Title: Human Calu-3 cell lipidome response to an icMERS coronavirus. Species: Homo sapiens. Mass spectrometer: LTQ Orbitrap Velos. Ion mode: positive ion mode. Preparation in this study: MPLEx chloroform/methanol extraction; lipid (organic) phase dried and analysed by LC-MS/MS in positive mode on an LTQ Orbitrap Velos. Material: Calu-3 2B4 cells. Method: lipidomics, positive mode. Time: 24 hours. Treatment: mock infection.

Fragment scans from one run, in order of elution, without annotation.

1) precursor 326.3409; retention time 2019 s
123.1567 4
136.9681 4
140.0771 5
175.1266 5
223.1515 4
228.2800 19
249.2935 8
251.1217 18
266.0636 16
267.2600 100
284.3035 11
291.2913 5
308.3149 43
309.2630 23

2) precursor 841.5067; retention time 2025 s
207.9128 4
581.5163 100
582.3494 3
642.5470 4
655.5806 4
656.6151 22
705.6108 3
754.0737 4
756.6019 5
781.4506 3
782.6920 5
783.5437 5
823.6122 21

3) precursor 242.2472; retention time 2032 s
111.0699 12
113.0394 5
126.1282 5
127.1422 5
137.0652 5
182.1458 20
184.1960 14
199.9720 6
206.1151 5
207.1113 6
214.2126 24
215.1062 8
224.2795 100
225.1483 63

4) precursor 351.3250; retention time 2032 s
95.0852 47
97.1010 30
109.1010 59
113.0595 39
123.1168 59
137.1325 87
141.0909 31
151.1481 27
165.1273 24
165.1639 22
183.1378 100
207.1741 22
333.3148 50
351.3237 72

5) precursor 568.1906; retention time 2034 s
371.1169 50
403.2715 5
483.8351 7
494.4604 6
503.3501 6
505.1985 6
507.5029 6
508.5300 14
510.6198 6
519.1656 100
532.5786 7
549.4874 14
550.5379 39
551.4628 19

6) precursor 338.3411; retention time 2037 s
240.1661 4
256.2712 51
282.2844 100
303.3788 9
320.3745 14
321.3289 19

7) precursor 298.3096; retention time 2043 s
84.0632 5
99.0481 4
155.0992 4
185.1228 6
238.1413 5
239.2929 8
245.2919 5
256.1807 4
263.3088 22
270.2696 4
280.2339 83
281.3130 61
282.2165 4
298.3069 100

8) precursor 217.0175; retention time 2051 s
115.0420 6
121.0997 4
155.0862 19
157.0477 100
157.9559 14
161.0659 5
173.1726 36
175.0556 9
176.0497 25
199.0835 46

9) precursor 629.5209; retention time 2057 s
363.2729 2
431.3367 18
452.9754 5
461.3331 2
475.3994 9
487.3987 3
500.4058 1
517.3970 36
543.4613 8
614.4974 2
629.5206 100

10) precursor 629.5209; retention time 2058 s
364.3490 4
431.3471 23
432.3620 3
461.3626 6
475.4497 6
476.4755 3
487.4312 9
517.4360 100
518.4199 19
543.4957 17
544.4592 4

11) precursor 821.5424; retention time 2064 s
184.0410 22
384.2076 45
385.2078 75
602.3996 39
603.3840 92
680.8253 23
723.8111 65
736.4452 28
761.6608 37
762.7391 44
778.7272 29
790.7816 59
803.6214 100
804.6113 22

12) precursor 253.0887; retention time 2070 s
59.0825 21
137.0508 6
151.0824 7
169.0071 9
177.0673 6
178.1588 5
192.9760 37
194.9855 49
196.1159 16
207.1869 11
210.9943 67
217.2207 10
235.2130 100
236.2103 15

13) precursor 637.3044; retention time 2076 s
337.0234 6
393.0857 15
525.1798 40
581.2425 100
637.3045 12

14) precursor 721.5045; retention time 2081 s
183.9983 43
503.4200 43
536.8081 25
601.5063 21
606.7115 25
635.8016 22
636.5181 34
637.3749 31
661.5023 27
663.4921 50
702.7327 25
703.6763 100
704.6469 29
705.6015 31

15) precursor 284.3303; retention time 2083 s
214.1270 3
247.2789 6
248.2352 7
249.2262 43
267.2467 100
284.3260 53

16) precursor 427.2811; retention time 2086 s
111.0406 13
129.0333 27
185.1160 15
269.1575 100
287.1850 32
301.2817 13
315.1868 35
329.3534 16
343.1131 10
353.2520 14
367.2394 25
371.4042 19
409.2690 84
410.2576 24

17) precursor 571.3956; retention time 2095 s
422.4860 9
437.5233 8
485.6550 9
487.0830 10
489.3211 10
511.5656 9
513.2802 16
515.4765 10
528.3860 8
536.6100 12
552.6460 13
553.5463 100
554.4643 68
563.3770 43

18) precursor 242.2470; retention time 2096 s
102.1066 24
128.0856 20
142.0889 16
182.1258 47
184.1385 15
196.1615 17
197.1685 12
199.0623 12
200.1991 12
200.9180 12
206.0486 13
207.1899 22
224.2173 100
225.2393 90

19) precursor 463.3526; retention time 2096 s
95.0852 80
109.1009 78
123.1170 77
128.9530 100
174.1605 48
184.9970 49
233.9176 61
244.9694 46
290.3070 56
347.8267 47
445.4081 94

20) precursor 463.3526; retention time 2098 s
327.3255 4
337.2798 4
347.3417 4
351.3876 4
381.1701 4
387.3490 4
403.4219 16
405.2329 4
407.2234 6
417.4619 4
427.3948 8
445.3481 100
446.3063 27
454.4856 10

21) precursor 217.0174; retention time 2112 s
110.9601 4
115.0726 6
143.0228 7
147.0500 4
151.1041 3
155.0344 45
157.0229 100
157.9732 3
172.9934 37
175.8905 18
189.1424 8
198.2152 3
199.0859 52
200.0551 3

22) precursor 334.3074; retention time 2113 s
151.8972 14
169.0753 9
208.1252 9
210.1303 15
215.0639 15
218.1564 8
232.2191 15
247.2343 8
273.1087 11
274.2408 11
290.2563 10
292.8531 10
298.1545 8
316.2833 100

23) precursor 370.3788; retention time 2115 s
97.1009 3
116.9679 12
195.0361 100
268.9498 6
310.9966 8
329.0074 8
352.3574 21
353.0436 4

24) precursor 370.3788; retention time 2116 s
124.0818 6
195.0225 21
288.9535 5
295.0346 7
309.6927 4
311.2126 4
323.3972 6
328.9985 50
334.3174 12
335.3351 9
342.3755 6
352.3795 100
353.2280 25
355.1129 26

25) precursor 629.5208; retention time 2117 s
363.2746 2
431.3372 21
461.3349 3
475.3993 7
487.3994 3
517.3978 40
543.4622 8
614.5001 2
629.5228 100

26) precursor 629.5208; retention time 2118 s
364.3006 4
431.3428 23
461.3205 5
475.4234 5
487.4160 8
517.4271 100
543.4779 15

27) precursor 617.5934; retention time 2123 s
320.2809 100
419.3572 3
505.4483 5
533.2555 6
557.4055 3
559.5198 11
573.6164 4
574.6435 3
598.9970 4
599.6121 10
600.4924 16
601.4740 4

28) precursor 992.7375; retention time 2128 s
277.1419 65
295.1489 54
333.2463 22
351.2033 33
369.3295 11
515.3792 31
517.3508 22
533.3421 25
535.3583 43
553.4579 12
627.4659 69
645.5021 100
663.5274 19
975.7025 17

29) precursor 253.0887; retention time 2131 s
59.0200 21
137.0685 12
151.0855 8
169.0831 8
179.1880 7
192.9536 34
195.0560 43
196.1852 39
197.0722 9
207.1253 12
211.0612 74
217.1817 11
235.2665 100
236.1774 16

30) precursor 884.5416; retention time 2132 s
283.3011 100
459.3197 14
624.7346 28
797.6531 56
798.7907 17
799.6927 31
824.7266 20
825.6357 22
826.6458 12
840.7773 19
860.5280 15
862.5245 12
866.6591 77
867.5905 21

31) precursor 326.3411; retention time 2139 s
175.0492 9
241.0723 12
251.0350 60
254.1298 13
263.8521 8
266.0764 36
266.9873 37
268.1348 12
284.3152 85
291.2800 30
294.3593 9
298.3614 23
308.2216 100
309.3270 69

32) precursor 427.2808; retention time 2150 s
129.0171 14
185.1583 18
267.2956 10
269.1847 73
287.1908 28
301.1320 10
315.2801 18
343.0893 9
367.2892 18
369.3582 8
371.2968 10
408.4858 21
409.3982 100
410.4457 15

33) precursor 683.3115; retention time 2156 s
309.3740 5
623.1132 3
665.6092 19
666.3604 100

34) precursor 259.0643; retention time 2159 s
119.0617 8
122.9933 7
141.0442 12
161.1020 11
175.0067 9
199.1714 8
199.9317 10
200.9920 14
203.1382 18
217.0513 15
218.1682 11
230.2360 14
241.1008 100
242.1287 32

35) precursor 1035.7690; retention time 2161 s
431.0264 29
617.5259 28
870.6122 41
916.6350 45
925.4565 29
950.7586 40
951.6388 92
954.1959 73
975.4919 33
976.8156 30
978.6414 36
979.3482 61
1017.7727 100
1026.1223 58

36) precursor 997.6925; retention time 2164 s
685.5247 100
686.5815 22
912.6020 15

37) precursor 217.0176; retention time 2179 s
69.0434 6
83.0910 5
115.0260 14
155.0579 55
157.0793 100
158.1127 9
172.2016 4
173.1198 76
174.1272 4
175.0869 22
176.0301 41
189.1785 7
194.0005 8
199.1223 88

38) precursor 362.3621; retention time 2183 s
95.0628 14
109.9352 8
243.1786 9
264.2847 14
280.9940 22
285.2646 8
303.2142 18
305.2216 13
306.3183 11
307.3022 15
320.1536 16
321.2861 9
344.3049 61
345.3470 100

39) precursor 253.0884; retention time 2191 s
111.0707 6
138.1379 6
151.0988 10
169.0438 14
177.0406 7
192.9956 66
194.9978 74
196.1962 26
197.1172 7
207.1840 12
210.9985 66
217.1756 11
235.2365 100
236.2112 25

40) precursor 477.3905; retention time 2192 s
123.0317 5
151.0523 12
281.0980 5
300.3317 15
351.2573 5
359.3589 5
393.1430 6
416.9141 10
419.4165 14
431.4370 8
458.6541 14
459.5026 100
460.4085 43
469.0464 6

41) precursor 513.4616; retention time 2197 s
335.2296 7
371.4419 8
402.3617 9
428.0283 6
429.2438 11
431.3596 7
453.3608 19
455.0692 55
456.0837 10
457.4755 13
458.3807 58
477.2964 7
495.3524 100
496.4637 43

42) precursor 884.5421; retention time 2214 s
570.5202 16
685.9233 12
706.3170 13
783.5645 18
797.5479 100
798.5032 22
799.9416 16
801.4711 13
806.7589 14
825.8062 15
826.7358 22
834.8929 12
866.6154 23
867.6727 30

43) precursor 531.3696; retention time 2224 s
443.4353 19
446.1442 17
471.3459 28
472.2437 11
473.5547 11
475.2878 25
476.5396 13
485.5418 12
487.3799 15
488.4490 36
495.5560 15
513.4186 100
514.5073 21
522.9669 13

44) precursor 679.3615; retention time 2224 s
105.1257 5
128.9533 11
133.0867 8
161.2040 5
184.0734 100
194.8988 5
262.2530 34
303.1487 6
303.2381 5
359.1044 6
404.8661 6
492.9020 5
524.6049 6
593.8363 5

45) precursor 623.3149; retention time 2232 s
147.1170 6
148.1203 3
189.1640 2
244.9978 7
295.1098 3
296.1130 3
321.0288 3
377.0919 6
378.0950 6
433.1545 36
434.1576 54
435.1597 12
566.2528 3
623.3173 100

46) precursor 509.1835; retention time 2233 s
223.0799 18
279.1484 12
397.1505 7
453.1790 100

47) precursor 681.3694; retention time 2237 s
184.0551 10
262.0526 4
500.6526 5
547.2830 3
591.7198 3
596.4061 7
618.6465 4
621.4221 100
622.4605 43
645.6810 4
662.6484 9
663.6091 23
664.6947 9

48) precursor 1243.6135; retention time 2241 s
510.2720 4
621.4180 69
622.4597 100
623.4218 59

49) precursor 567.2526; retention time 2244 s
216.1462 7
223.0521 7
272.2094 7
273.2119 8
280.1182 9
281.1201 6
377.0915 13
378.0947 13
379.0973 7
454.1270 6
455.1302 14
510.1884 14
511.1915 43
567.2542 100

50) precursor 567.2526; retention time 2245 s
271.1715 3
272.1711 5
273.1722 4
335.1929 4
336.1826 8
337.1802 7
454.2070 4
455.1610 5
509.3247 5
510.2581 40
511.2292 100

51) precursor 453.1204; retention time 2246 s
223.0616 29
241.0629 3
279.1229 8
397.1047 100

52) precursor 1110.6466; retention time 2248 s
490.4225 100
811.6545 40
827.3470 47
958.3759 46
992.8563 49
1010.9723 56
1025.5461 46
1026.3396 60
1050.6395 67
1052.4645 34
1079.7692 41
1087.9775 34
1093.0327 48
1093.8207 73

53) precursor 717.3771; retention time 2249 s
184.0172 23
217.1920 14
219.1231 9
482.2051 11
619.2410 12
621.4639 17
657.5295 18
658.5292 11
659.4372 25
673.4267 10
681.6859 11
682.5401 16
699.4083 100
700.4479 45

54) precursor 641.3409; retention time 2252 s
585.3706 8
623.4781 27
624.4079 100

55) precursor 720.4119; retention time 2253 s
184.0927 8
621.3918 100
702.4704 4
720.4110 22

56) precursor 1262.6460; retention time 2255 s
640.4299 6
757.1942 8
919.7561 8
921.4698 3
950.3734 30
951.1900 100
952.4966 97
953.2280 50
1023.7994 14
1196.9757 10
1204.1769 8
1244.5447 10

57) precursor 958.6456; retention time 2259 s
215.1424 7
223.0519 17
271.2058 17
279.1141 27
335.1774 19
338.3413 11
433.1535 10
453.1220 27
509.1852 100
565.2469 20
621.3101 93

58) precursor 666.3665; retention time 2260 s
215.1430 3
223.0519 6
271.2058 8
279.1143 11
335.1769 9
433.1538 10
453.1224 11
509.1848 44
565.2477 10
621.3098 100

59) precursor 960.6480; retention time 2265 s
621.4240 40
622.4107 100
623.3845 90

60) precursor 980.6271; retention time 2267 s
541.6780 4
573.2581 5
577.1468 4
641.4448 4
643.3219 70
644.3412 100
786.5256 4
856.5218 5
881.3334 5
896.7916 9
920.8300 8
921.6060 5
943.1744 5
963.8625 10

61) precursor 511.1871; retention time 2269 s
223.0519 26
224.0553 23
225.0574 8
242.0663 3
279.1145 7
280.1178 10
281.1208 5
298.1283 4
398.0633 4
399.0645 3
453.1214 4
454.1260 32
455.1286 35
511.1907 100

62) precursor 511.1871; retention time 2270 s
223.0038 11
224.0067 7
224.9911 4
279.1082 4
280.0962 6
281.1199 4
398.1474 4
399.1396 4
453.1798 9
454.2182 62
455.1829 100
493.4659 7

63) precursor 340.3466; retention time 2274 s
284.2468 3
303.2680 4
304.2850 11
305.2962 52
322.3224 20
323.2987 100

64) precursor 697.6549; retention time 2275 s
323.2836 21
359.9710 18
577.6692 15
599.5647 77
600.6234 28
612.5933 15
613.3787 18
621.9183 17
637.3376 28
638.5829 49
655.3530 100
656.3766 16
679.6108 55
680.5437 55

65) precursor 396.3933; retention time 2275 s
141.0698 5
143.0856 5
147.0204 7
159.0804 18
175.0156 7
195.0569 6
205.0412 10
211.0518 4
223.0518 100
239.0467 4
241.0625 25
284.3306 5

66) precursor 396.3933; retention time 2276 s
223.0724 100
241.1303 14
284.3006 7
306.3762 5
309.1924 5
336.3582 5
337.2701 9
338.3224 8
340.3633 4
350.2910 7
360.4051 5
364.3420 9
378.3073 52
379.3337 19

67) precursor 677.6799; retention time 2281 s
322.3817 4
338.3581 52
339.3745 100
340.3664 49
659.6743 4

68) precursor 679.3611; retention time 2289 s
184.0340 39
309.2495 25
373.3413 26
505.2242 20
535.3731 18
541.4424 15
547.3616 19
594.4007 36
619.4752 81
623.3661 53
635.3429 25
661.0762 44
661.9220 100
662.6871 57

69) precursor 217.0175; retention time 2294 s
111.1226 5
114.0361 9
115.0534 7
119.0431 5
147.1357 6
155.1192 67
157.0216 100
158.0405 13
173.0397 54
174.2226 6
175.0771 7
176.0455 30
199.1690 54
200.0392 9

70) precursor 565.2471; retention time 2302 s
215.1262 4
241.1564 4
271.1215 10
279.1281 4
335.2104 18
371.0618 6
453.0562 6
507.3179 4
509.2109 100
546.3746 5
547.4073 14
548.4048 5

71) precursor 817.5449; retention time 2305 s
219.1165 9
575.4006 3
576.3663 78
631.0449 4
632.3519 100
688.3544 18

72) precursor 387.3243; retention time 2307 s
173.0643 10
201.1217 100
219.1444 8
369.3496 7
370.4112 11

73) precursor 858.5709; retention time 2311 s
140.0522 8
184.0732 100
207.9985 13
307.1610 7
337.9079 7
338.9806 7
404.2019 7
419.4721 7
456.7701 7
520.9629 8
542.4323 8
619.7382 7
630.1246 7
771.4877 29

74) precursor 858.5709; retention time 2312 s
516.5490 23
534.6199 27
659.5721 48
673.6784 55
683.2649 15
690.5331 14
770.8458 18
771.5735 100
798.5488 29
800.7295 24
817.5720 17
840.6088 73
841.6867 26
848.9721 14

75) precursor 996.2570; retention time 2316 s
339.9693 12
594.3626 3
622.2545 100
640.2172 38
979.0338 7

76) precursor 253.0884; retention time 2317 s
58.9984 23
150.9971 11
169.0867 12
175.0473 6
177.0494 10
193.0210 39
194.9482 59
196.1886 16
197.1010 12
207.1510 14
210.9956 68
217.1625 14
235.1201 100
236.1866 23

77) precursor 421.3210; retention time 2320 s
85.0572 25
127.0074 57
128.0032 45
129.1002 13
275.0892 30
276.2071 66
277.1480 70
294.2048 21
295.2366 30
355.3735 11
361.2639 24
363.3386 13
403.3656 100
404.2794 24

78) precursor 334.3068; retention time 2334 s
109.0271 8
137.1241 8
225.2648 15
247.2439 11
249.9775 13
274.0940 26
276.0532 22
277.1740 8
288.3156 12
299.1708 16
306.0442 13
316.3124 100
317.2051 17
325.8618 11

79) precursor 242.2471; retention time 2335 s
119.0192 9
139.1257 8
168.1572 6
171.2130 6
182.1785 22
183.0695 11
184.1185 9
189.0283 9
200.1756 15
206.2376 13
207.0748 20
215.1169 10
224.1562 100
225.1553 39

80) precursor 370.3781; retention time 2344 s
116.9678 25
128.9538 4
159.0149 3
195.0359 100
268.9498 8
282.3145 3
300.3263 10
310.9958 5
329.0082 3
352.3577 19

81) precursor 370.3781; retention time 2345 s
194.9584 9
201.9889 3
295.1107 6
314.3556 4
326.2039 3
329.0290 30
352.4144 100
353.3129 22

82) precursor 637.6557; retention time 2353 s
147.1172 3
337.0234 17
393.0862 34
469.1169 9
525.1793 56
581.2424 100

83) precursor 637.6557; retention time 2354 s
312.3178 7
326.3508 28
525.2654 5
581.2830 100
582.2738 19

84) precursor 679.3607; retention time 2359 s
184.0500 20
377.2046 14
493.0072 14
593.8430 21
594.5776 21
605.5148 15
619.6888 25
621.6619 21
623.4113 16
625.5750 14
635.1691 21
660.8513 30
661.7471 84
662.6112 100

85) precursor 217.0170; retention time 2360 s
111.0953 14
115.0158 5
128.8925 5
133.0290 6
135.0755 7
140.0625 7
155.0159 39
157.0855 90
158.1348 9
173.0426 58
175.1408 12
175.9487 12
199.0406 100
200.0394 9

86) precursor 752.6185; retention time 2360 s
171.1381 94
184.0735 28
227.2002 7
283.2634 100

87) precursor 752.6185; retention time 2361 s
171.0650 25
184.0417 10
283.2512 93
284.3350 7
441.3878 100
542.3040 6
611.5601 8
653.5067 7
654.6356 10
693.5910 7
694.6390 10
731.1467 7
734.6788 24
735.6856 10

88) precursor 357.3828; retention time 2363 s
128.9595 5
136.8757 4
231.2217 12
241.2623 6
275.1465 5
283.3101 6
297.3557 5
298.1725 4
299.1137 5
315.1666 9
321.2223 9
338.4104 6
339.3866 100
340.3929 15

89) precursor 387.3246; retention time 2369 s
173.0323 10
201.1012 100
202.1195 3
219.2059 7
331.2420 5
369.2888 9

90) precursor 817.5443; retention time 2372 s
283.0275 11
381.3351 6
459.2423 62
479.2630 100
481.2489 14
507.3032 10
576.3600 7
632.6213 21
687.9153 7
688.5627 37
732.8622 7
744.5181 35
799.6869 34
800.6754 17

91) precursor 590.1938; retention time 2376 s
491.5765 10
505.1309 14
511.8401 7
518.8821 7
529.5926 10
530.5630 13
531.6980 9
532.4956 16
546.4608 7
553.7455 13
571.6439 38
572.5341 50
573.4252 100
582.0940 7
